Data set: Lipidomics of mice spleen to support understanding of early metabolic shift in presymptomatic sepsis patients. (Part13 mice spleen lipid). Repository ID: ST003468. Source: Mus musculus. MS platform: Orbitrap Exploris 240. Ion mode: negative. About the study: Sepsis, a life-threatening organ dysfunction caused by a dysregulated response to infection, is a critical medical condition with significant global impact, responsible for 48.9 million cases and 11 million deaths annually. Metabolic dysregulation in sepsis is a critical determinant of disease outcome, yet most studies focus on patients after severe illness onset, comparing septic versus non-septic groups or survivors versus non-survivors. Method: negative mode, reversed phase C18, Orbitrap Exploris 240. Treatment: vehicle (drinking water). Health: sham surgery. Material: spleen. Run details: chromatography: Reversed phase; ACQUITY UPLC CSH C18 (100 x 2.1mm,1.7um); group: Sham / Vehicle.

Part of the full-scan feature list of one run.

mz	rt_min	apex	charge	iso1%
953.121	6.18	5.7e5	1	88
923.105	6.18	4.9e5	-	-
1015.167	6.18	2.4e5	-	-
656.160	6.18	2.4e5	-	-
508.876	6.18	2.3e5	-	-
1017.158	6.18	2.2e5	-	-
960.135	6.20	3.9e5	1	74
201.071	6.20	3.4e5	-	-
803.104	6.21	9.7e5	1	67
873.180	6.21	8.6e5	-	-
897.151	6.21	6.5e5	-	-
995.048	6.21	5.4e5	-	-
655.158	6.21	3.2e5	-	-
876.577	6.21	2.4e5	-	-
930.132	6.21	2.4e5	-	-
921.104	6.22	4.4e5	-	-
992.188	6.22	2.4e5	-	-
570.846	6.22	2.1e5	-	-
1016.085	6.23	5.4e5	-	-
981.076	6.23	4.3e5	1	72
965.108	6.23	2.7e5	-	-
863.162	6.23	2.1e5	-	-
929.132	6.23	2.0e5	-	-
865.163	6.23	1.8e5	-	-
823.549	6.24	1.3e6	1	56
1018.085	6.24	5.0e5	1	73
921.178	6.24	2.2e5	-	-
973.099	6.24	2.2e5	-	-
979.077	6.25	4.1e5	-	-
994.048	6.26	7.5e5	-	-
996.045	6.26	6.0e5	-	-
993.051	6.26	3.6e5	-	-
954.075	6.26	2.7e5	-	-
964.111	6.26	1.8e5	-	-
771.517	6.26	1.7e5	-	-
769.148	6.27	2.7e5	1	68
417.071	6.29	2.4e5	-	-
207.837	6.29	1.8e5	-	-
1367.350	6.30	7.1e5	1	135
831.043	6.30	6.4e5	1	50
766.095	6.30	3.8e5	1	38
1420.262	6.30	2.9e5	1	73
835.048	6.30	2.8e5	-	-
841.069	6.30	2.8e5	-	-
843.149	6.30	2.5e5	-	-
834.115	6.30	2.4e5	-	-
832.119	6.30	2.2e5	-	-
720.107	6.30	2.1e5	-	-
747.517	6.30	2.1e5	-	-
886.052	6.30	2.0e5	-	-
755.174	6.31	9.2e5	1	55
816.070	6.31	6.1e5	1	67
771.146	6.31	5.2e5	1	71
806.041	6.31	4.1e5	-	-
742.154	6.31	3.5e5	1	73
768.188	6.31	3.0e5	1	75
849.119	6.31	2.8e5	-	-
753.539	6.31	2.0e5	-	-
434.872	6.31	1.9e5	-	-
773.068	6.33	5.4e5	1	73
639.127	6.33	5.4e5	1	54
727.144	6.33	2.0e5	-	-
754.178	6.33	1.8e5	-	-
599.118	6.33	1.7e5	-	-
872.042	6.33	1.6e5	-	-
868.048	6.34	3.7e5	1	66
1021.019	6.34	2.5e5	-	-
878.077	6.34	2.4e5	-	-
813.192	6.34	2.0e5	-	-
814.195	6.34	1.9e5	-	-
846.010	6.34	1.7e5	-	-
765.097	6.34	1.7e5	-	-
844.149	6.34	1.6e5	-	-
896.154	6.35	5.7e5	-	-
894.547	6.35	5.0e5	1	49
871.533	6.35	3.6e5	-	-
807.042	6.35	2.9e5	-	-
1024.504	6.35	2.0e5	-	-
829.570	6.35	1.9e5	-	-
727.107	6.36	1.5e6	1	68
894.156	6.36	9.4e5	-	-
880.153	6.36	3.4e5	1	76
956.517	6.36	3.3e5	1	45
813.548	6.36	1.7e5	-	-
747.126	6.36	1.7e5	-	-
224.028	6.36	1.7e5	-	-
933.125	6.37	1.1e6	1	84
963.079	6.37	6.9e5	1	69
944.020	6.37	6.3e5	1	72
942.022	6.37	5.4e5	1	86
853.134	6.37	3.7e5	-	-
854.134	6.37	3.4e5	-	-
1028.049	6.37	3.3e5	1	81
803.101	6.37	2.6e5	-	-
804.102	6.37	2.4e5	-	-
843.541	6.37	2.2e5	1	45
1040.077	6.37	2.0e5	-	-
952.051	6.38	1.2e6	1	93
855.132	6.38	3.6e5	1	74
1020.018	6.38	2.2e5	-	-
